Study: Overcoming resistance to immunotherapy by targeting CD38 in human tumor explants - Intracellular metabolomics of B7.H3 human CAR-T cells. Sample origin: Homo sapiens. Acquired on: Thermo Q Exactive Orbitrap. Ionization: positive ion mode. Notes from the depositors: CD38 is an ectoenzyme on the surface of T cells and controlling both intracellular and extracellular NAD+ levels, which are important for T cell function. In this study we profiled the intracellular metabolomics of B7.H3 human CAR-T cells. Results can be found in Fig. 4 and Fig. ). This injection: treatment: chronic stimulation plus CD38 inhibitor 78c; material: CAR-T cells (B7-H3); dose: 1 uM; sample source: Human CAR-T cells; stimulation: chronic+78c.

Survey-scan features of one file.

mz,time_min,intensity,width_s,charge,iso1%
98.984,8.91,6.7e5,9,-,-
71.073,8.91,4.5e5,9,-,-
290.135,8.91,4.3e5,16,-,-
102.071,8.91,3.7e5,10,-,-
240.100,8.91,3.6e5,9,-,-
170.045,8.91,3.4e5,18,-,-
312.120,8.91,3.2e5,14,-,-
343.164,8.91,2.5e5,6,-,-
242.285,8.91,2.4e5,13,-,-
255.109,8.93,2.3e6,11,-,-
86.060,8.93,1.9e6,15,-,-
135.096,8.93,1.6e6,9,-,-
288.056,8.93,1.5e6,13,-,-
114.066,8.93,1.3e6,11,-,-
118.066,8.93,1.1e6,10,-,-
468.123,8.93,6.0e5,6,-,-
278.141,8.93,4.3e5,8,-,-
242.114,8.93,3.4e5,10,-,-
440.130,8.93,3.0e5,9,-,-
120.045,8.93,2.9e5,7,-,-
110.080,8.93,2.8e5,21,-,-
89.071,8.93,2.8e5,13,-,-
296.098,8.95,1.6e6,14,-,-
258.224,8.95,9.8e5,5,-,-
296.066,8.95,8.7e5,9,-,-
111.056,8.95,7.1e5,39,-,-
258.141,8.95,6.3e5,13,-,-
385.053,8.95,4.1e5,8,-,-
441.195,8.95,3.6e5,7,-,-
186.160,8.95,3.6e5,54,-,-
316.114,8.95,3.3e5,27,-,-
120.095,8.95,3.0e5,11,-,-
303.082,8.97,9.3e5,15,-,-
175.073,8.97,7.0e5,9,-,-
358.115,8.97,5.6e5,7,-,-
318.078,8.97,4.6e5,11,-,-
166.027,8.97,2.7e5,16,-,-
256.105,8.99,4.8e5,16,-,-
404.131,9.00,9.6e5,20,-,-
293.011,9.00,9.5e5,12,-,-
386.120,9.00,5.0e5,13,-,-
314.993,9.00,4.3e5,12,-,-
172.108,9.00,3.2e5,12,-,-
122.085,9.00,2.6e5,41,-,-
430.110,9.02,1.8e6,13,1,24
237.108,9.02,1.2e6,13,-,-
309.129,9.02,1.1e6,13,1,18
367.039,9.02,8.3e5,12,-,-
217.130,9.02,4.8e5,12,-,-
363.071,9.02,4.2e5,7,-,-
239.066,9.02,2.8e5,16,-,-
291.119,9.02,2.5e5,14,-,-
212.104,9.04,8.4e5,15,-,-
399.049,9.04,5.5e5,10,-,-
189.037,9.04,3.6e5,9,-,-
152.118,9.04,2.4e5,21,-,-
194.103,9.06,8.3e5,13,-,-
126.103,9.06,6.4e5,22,-,-
389.021,9.06,2.7e5,10,-,-
405.114,9.06,2.6e5,14,-,-
260.077,9.06,2.4e5,13,-,-
155.045,9.08,1.3e6,10,-,-
258.061,9.08,1.1e6,17,1,11
188.103,9.08,9.2e5,12,-,-
154.057,9.08,4.1e5,10,-,-
165.082,9.08,3.8e5,7,-,-
262.092,9.08,3.2e5,24,-,-
301.067,9.08,2.3e5,9,-,-
176.092,9.10,9.8e5,14,-,-
229.130,9.10,7.2e5,14,-,-
119.045,9.10,7.0e5,13,-,-
307.027,9.10,5.2e5,9,-,-
280.102,9.10,3.9e5,19,-,-
297.058,9.10,3.3e5,12,-,-
133.106,9.12,8.6e5,22,-,-
323.095,9.14,1.6e6,13,1,11
137.071,9.14,1.1e6,25,-,-
435.159,9.14,7.2e5,10,-,-
141.066,9.14,4.9e5,20,-,-
259.093,9.14,4.9e5,38,-,-
201.135,9.16,1.8e6,13,1,9
345.077,9.16,5.9e5,16,-,-
232.043,9.16,3.1e5,14,-,-
218.114,9.16,2.9e5,13,-,-
170.058,9.18,1.6e6,12,-,-
128.954,9.18,1.0e6,7,-,-
331.161,9.18,5.1e5,28,-,-
214.033,9.18,3.7e5,9,-,-
216.098,9.18,3.7e5,24,-,-
203.053,9.18,3.7e5,9,-,-
233.113,9.18,2.8e5,17,-,-
130.043,9.18,2.6e5,15,-,-
348.071,9.20,2.0e6,12,1,12
88.076,9.20,1.0e6,27,-,-
179.082,9.20,5.5e5,61,-,-
279.159,9.20,3.3e5,458,-,-
203.103,9.20,3.1e5,24,-,-
214.119,9.22,1.7e6,17,1,12
126.022,9.22,1.2e6,3,-,-
385.136,9.22,9.8e5,21,-,-
229.119,9.22,9.7e5,9,-,-
74.060,9.22,3.7e5,13,-,-
228.098,9.24,1.7e6,16,-,-
173.056,9.24,9.3e5,21,-,-
215.104,9.24,4.0e5,25,-,-
225.054,9.24,3.7e5,8,-,-
147.068,9.24,2.5e5,7,-,-
130.010,9.26,3.1e5,13,-,-
147.123,9.26,2.7e5,15,-,-
333.064,9.26,2.5e5,15,-,-
332.562,9.27,1.4e6,12,-,-
110.027,9.27,1.3e6,12,-,-
209.077,9.27,9.5e5,15,-,-
191.041,9.27,7.0e5,9,-,-
152.032,9.27,5.0e5,7,-,-
112.040,9.27,2.9e5,20,-,-
271.091,9.27,2.7e5,16,-,-
146.166,9.29,1.5e6,21,-,-
232.082,9.29,7.5e5,16,-,-
151.048,9.29,6.0e5,9,-,-
315.154,9.29,4.8e5,14,-,-
101.071,9.31,2.0e6,14,-,-
148.074,9.31,1.3e6,13,-,-
153.066,9.31,7.2e5,20,-,-
140.082,9.31,6.1e5,30,-,-
136.062,9.31,4.7e5,24,-,-
168.113,9.31,3.9e5,22,-,-
185.033,9.31,2.9e5,12,-,-
190.051,9.31,2.6e5,58,-,-
686.099,9.31,2.5e5,13,-,-
169.986,9.33,1.8e6,16,-,-
353.082,9.33,6.4e5,17,-,-
542.070,9.33,3.1e5,10,-,-
316.983,9.33,2.8e5,10,-,-
242.986,9.33,2.6e5,8,-,-
147.085,9.35,4.0e5,14,-,-
130.057,9.35,4.0e5,14,-,-
250.105,9.35,3.7e5,14,-,-
398.034,9.37,3.2e5,9,-,-
148.004,9.39,1.6e6,13,-,-
298.040,9.39,6.9e5,13,-,-
251.037,9.39,4.4e5,9,-,-
168.069,9.39,3.1e5,57,-,-
216.063,9.39,2.9e5,9,-,-
420.016,9.39,2.7e5,8,-,-
523.049,9.39,2.7e5,6,-,-
221.004,9.41,9.5e5,18,-,-
167.049,9.41,7.2e5,12,-,-
157.061,9.41,4.2e5,22,-,-
383.040,9.41,2.9e5,7,-,-
143.049,9.41,2.6e5,10,-,-
419.018,9.41,2.4e5,12,-,-
457.159,9.43,4.0e5,15,-,-
445.094,9.45,1.6e6,13,-,-
250.092,9.45,9.7e5,35,-,-
268.103,9.45,9.3e5,12,-,-
87.055,9.45,8.7e5,12,-,-
116.034,9.45,8.4e5,10,-,-
263.003,9.45,3.7e5,12,-,-
365.106,9.45,3.5e5,15,-,-
361.058,9.45,2.6e5,9,-,-
302.995,9.45,2.6e5,12,-,-
177.040,9.45,2.5e5,10,-,-
202.083,9.47,6.7e5,12,-,-
346.125,9.47,6.5e5,14,-,-
420.108,9.49,1.7e6,12,1,18
104.103,9.49,3.3e5,7,-,-
158.093,9.49,3.1e5,10,-,-
133.106,9.51,1.2e6,60,-,-
104.104,9.51,4.7e5,5,-,-
96.064,9.51,2.7e5,21,-,-
446.097,9.51,2.7e5,12,-,-
461.068,9.51,2.6e5,12,-,-
190.071,9.51,2.6e5,14,-,-
245.077,9.52,1.7e6,15,1,13
139.087,9.52,1.5e6,22,-,-
219.996,9.52,4.5e5,20,-,-
115.076,9.52,4.3e5,102,-,-
342.103,9.52,3.8e5,19,-,-
254.114,9.54,5.6e5,28,-,-
227.067,9.54,3.3e5,15,-,-
86.060,9.56,1.7e6,13,-,-
285.070,9.56,1.5e6,9,1,13
293.098,9.56,6.9e5,19,-,-
386.120,9.56,5.5e5,21,-,-
156.113,9.56,4.3e5,25,-,-
129.103,9.56,3.7e5,27,-,-
112.087,9.58,2.0e6,23,1,7
87.044,9.58,1.8e6,10,-,-
190.108,9.58,1.5e6,319,-,-
339.104,9.58,1.2e6,16,1,10
246.109,9.58,1.1e6,16,1,9
227.114,9.58,1.0e6,12,1,10
136.087,9.58,7.0e5,21,-,-
237.108,9.58,5.0e5,15,-,-
325.064,9.58,4.7e5,12,-,-
182.085,9.58,4.0e5,16,-,-
254.125,9.58,3.5e5,21,-,-
177.087,9.58,2.9e5,22,-,-
303.083,9.60,1.3e6,14,1,13
203.114,9.60,6.0e5,10,-,-
213.048,9.62,1.2e6,14,-,-
188.056,9.62,1.0e6,12,-,-
128.954,9.62,7.5e5,17,-,-
144.066,9.62,4.4e5,15,-,-
291.082,9.62,4.1e5,34,-,-
104.104,9.62,3.9e5,12,-,-
361.086,9.62,3.3e5,14,-,-
267.098,9.62,2.8e5,12,-,-
105.104,9.62,2.7e5,16,-,-
229.023,9.62,2.5e5,16,-,-
162.076,9.64,2.0e6,15,1,6
295.114,9.64,8.6e5,23,-,-
115.095,9.64,4.4e5,86,-,-
360.141,9.66,2.4e5,35,-,-
139.050,9.68,6.9e5,14,-,-
200.056,9.68,5.0e5,17,-,-
465.170,9.68,4.3e5,14,-,-
179.049,9.68,2.7e5,12,-,-
155.046,9.68,2.3e5,24,-,-
100.087,9.70,1.2e6,22,-,-
199.145,9.70,6.8e5,13,-,-
118.065,9.70,6.6e5,142,-,-
204.098,9.70,2.7e5,16,-,-
233.059,9.70,2.3e5,12,-,-
399.145,9.72,2.3e6,14,1,16
330.073,9.72,1.9e6,14,1,15
333.077,9.72,1.1e6,14,1,10
76.039,9.72,8.2e5,10,-,-
217.082,9.72,6.5e5,45,-,-
100.112,9.72,6.3e5,26,-,-
79.043,9.72,6.3e5,12,-,-
122.071,9.72,6.2e5,27,-,-
166.098,9.72,5.7e5,53,-,-
384.115,9.72,5.0e5,10,-,-
403.147,9.72,3.3e5,13,-,-
346.047,9.72,2.8e5,14,-,-
90.092,9.72,2.6e5,33,-,-
305.098,9.72,2.6e5,31,-,-
298.097,9.72,2.4e5,15,-,-
315.154,9.74,1.2e6,12,-,-
150.076,9.74,4.7e5,13,-,-
118.061,9.74,3.4e5,10,-,-
252.108,9.74,3.1e5,10,-,-
92.047,9.74,2.4e5,12,-,-
102.055,9.76,2.0e6,5,-,-
260.027,9.76,3.1e5,12,-,-
238.045,9.78,9.9e5,12,-,-
265.112,9.80,1.6e6,30,-,-
242.077,9.80,1.0e6,10,-,-
198.053,9.80,3.8e5,10,-,-
247.140,9.80,3.2e5,14,-,-
144.048,9.80,2.8e5,23,-,-
148.054,9.82,1.4e6,5,-,-
194.085,9.82,9.3e5,114,-,-
364.124,9.82,5.9e5,35,1,22
226.038,9.82,5.4e5,14,-,-
343.190,9.82,3.9e5,23,-,-
212.085,9.82,3.3e5,62,-,-
257.149,9.82,2.7e5,14,-,-
148.107,9.82,2.4e5,12,-,-
257.077,9.83,1.5e6,19,-,-
107.066,9.83,1.1e6,10,-,-
89.055,9.83,1.0e6,12,-,-
340.028,9.83,7.7e5,15,-,-
184.064,9.83,7.7e5,10,-,-
125.000,9.83,7.5e5,13,-,-
156.042,9.83,6.8e5,12,-,-
185.071,9.83,5.6e5,12,-,-
131.034,9.83,4.4e5,12,-,-
184.061,9.83,3.8e5,9,-,-
361.059,9.83,2.9e5,9,-,-
317.083,9.83,2.7e5,7,-,-
351.044,9.83,2.5e5,22,-,-
192.025,9.85,1.7e6,10,-,-
153.071,9.85,1.3e6,12,-,-
177.091,9.85,4.8e5,14,-,-
266.115,9.85,2.8e5,34,-,-
135.061,9.85,2.7e5,12,-,-
170.042,9.85,2.7e5,10,-,-
171.077,9.87,2.3e6,14,1,10
214.099,9.87,4.3e5,15,-,-
103.058,9.87,3.3e5,10,-,-
148.067,9.89,1.2e6,14,-,-
329.062,9.89,1.1e6,21,-,-
148.013,9.89,4.1e5,13,-,-
222.029,9.89,3.8e5,9,-,-
263.049,9.89,3.5e5,9,-,-
395.161,9.89,2.5e5,8,-,-
198.038,9.89,2.5e5,10,-,-
284.033,9.89,2.4e5,10,-,-
159.077,9.91,2.4e6,12,1,8
232.093,9.91,7.2e5,16,-,-
214.006,9.91,3.5e5,13,-,-
219.098,9.91,3.4e5,15,-,-
198.085,9.91,3.0e5,8,-,-
337.136,9.93,3.4e5,12,-,-
113.071,9.93,3.2e5,40,-,-
198.124,9.93,2.6e5,71,-,-
237.196,9.93,2.4e5,318,-,-
212.103,9.95,7.2e5,46,-,-
227.103,9.95,6.4e5,26,-,-
244.129,9.95,3.3e5,21,-,-
448.121,9.95,2.3e5,23,-,-
256.093,9.97,1.6e6,23,1,12
139.018,9.97,4.1e5,466,-,-
131.118,9.97,3.5e5,20,-,-
183.124,9.97,3.1e5,44,-,-
220.082,9.99,4.8e5,20,-,-
560.080,9.99,3.3e5,13,-,-
178.009,10.01,6.2e5,8,-,-
164.056,10.01,5.5e5,23,-,-
482.199,10.01,5.5e5,13,1,25
357.123,10.01,4.4e5,14,-,-
183.020,10.01,3.7e5,8,-,-
297.069,10.01,3.5e5,10,-,-
212.065,10.03,1.6e6,14,-,-
88.039,10.03,1.0e6,9,-,-
190.083,10.03,7.6e5,14,-,-
142.098,10.03,7.5e5,19,-,-
504.181,10.03,7.4e5,13,1,25
92.047,10.03,6.0e5,9,-,-
116.034,10.03,5.5e5,8,-,-
307.064,10.03,3.7e5,13,-,-
276.091,10.03,2.6e5,15,-,-
193.009,10.03,2.4e5,9,-,-
429.126,10.03,2.4e5,21,-,-
130.159,10.05,1.9e6,60,-,-
130.098,10.05,6.3e5,19,-,-
339.130,10.05,5.8e5,16,1,20
228.038,10.05,4.8e5,19,-,-
126.074,10.05,3.7e5,24,-,-
121.045,10.05,3.4e5,7,-,-
336.140,10.05,2.6e5,10,-,-
214.083,10.05,2.5e5,17,-,-
357.141,10.07,1.1e6,16,-,-
146.981,10.07,6.2e5,234,-,-
168.113,10.07,3.2e5,30,-,-
306.130,10.07,3.1e5,22,-,-
74.024,10.07,2.9e5,12,-,-
239.066,10.07,2.5e5,20,-,-
174.149,10.07,2.4e5,31,-,-
275.088,10.09,2.1e6,17,-,-
173.021,10.09,1.6e6,10,-,-
98.984,10.09,8.0e5,12,-,-
262.104,10.09,7.3e5,17,-,-
277.103,10.09,5.0e5,20,-,-
229.082,10.09,3.9e5,19,-,-
261.072,10.09,3.5e5,10,-,-
459.075,10.09,2.3e5,16,-,-
195.003,10.11,5.1e5,10,-,-
216.985,10.11,4.4e5,12,-,-
450.020,10.11,4.2e5,14,-,-
140.011,10.11,4.0e5,10,-,-
343.075,10.13,3.6e5,16,-,-
287.159,10.14,5.0e5,12,-,-
212.105,10.14,4.2e5,7,-,-
319.114,10.14,2.3e5,23,-,-
277.151,10.16,5.2e5,10,-,-
229.130,10.16,3.3e5,38,-,-
176.082,10.16,3.0e5,13,-,-
164.085,10.16,2.6e5,13,-,-
489.116,10.18,2.1e6,12,1,15
144.982,10.18,1.5e6,202,-,-
86.097,10.18,8.8e5,24,-,-
153.066,10.18,4.2e5,31,-,-
146.093,10.18,3.9e5,38,-,-
310.113,10.18,2.9e5,9,-,-
250.051,10.20,5.2e5,42,-,-
169.097,10.20,4.9e5,16,-,-
314.009,10.20,4.0e5,15,-,-
301.053,10.20,3.9e5,16,-,-
290.269,10.20,2.9e5,455,-,-
234.109,10.20,2.4e5,15,-,-
210.035,10.22,1.3e6,15,-,-
292.027,10.22,6.6e5,20,-,-
188.053,10.26,2.1e6,10,-,-
166.079,10.26,1.4e6,23,-,-
166.062,10.26,8.5e5,14,-,-
236.124,10.26,5.8e5,17,-,-
339.121,10.26,4.3e5,14,-,-
212.044,10.26,3.2e5,13,-,-
166.085,10.26,3.0e5,17,-,-
166.095,10.26,2.5e5,16,-,-
102.055,10.28,1.3e6,17,-,-
383.085,10.28,7.3e5,9,-,-
361.103,10.28,6.1e5,8,-,-
269.048,10.28,5.8e5,15,-,-
370.004,10.28,3.6e5,15,-,-
72.044,10.28,2.4e5,26,-,-
377.159,10.28,2.3e5,14,-,-
270.045,10.30,2.2e6,21,-,-
244.049,10.30,8.2e5,16,-,-
608.090,10.30,6.9e5,15,1,27
276.119,10.30,5.7e5,15,-,-
192.068,10.30,4.8e5,17,-,-
199.072,10.30,4.6e5,30,-,-
232.101,10.30,4.2e5,43,-,-
205.082,10.30,3.7e5,16,-,-
314.135,10.30,2.9e5,85,-,-
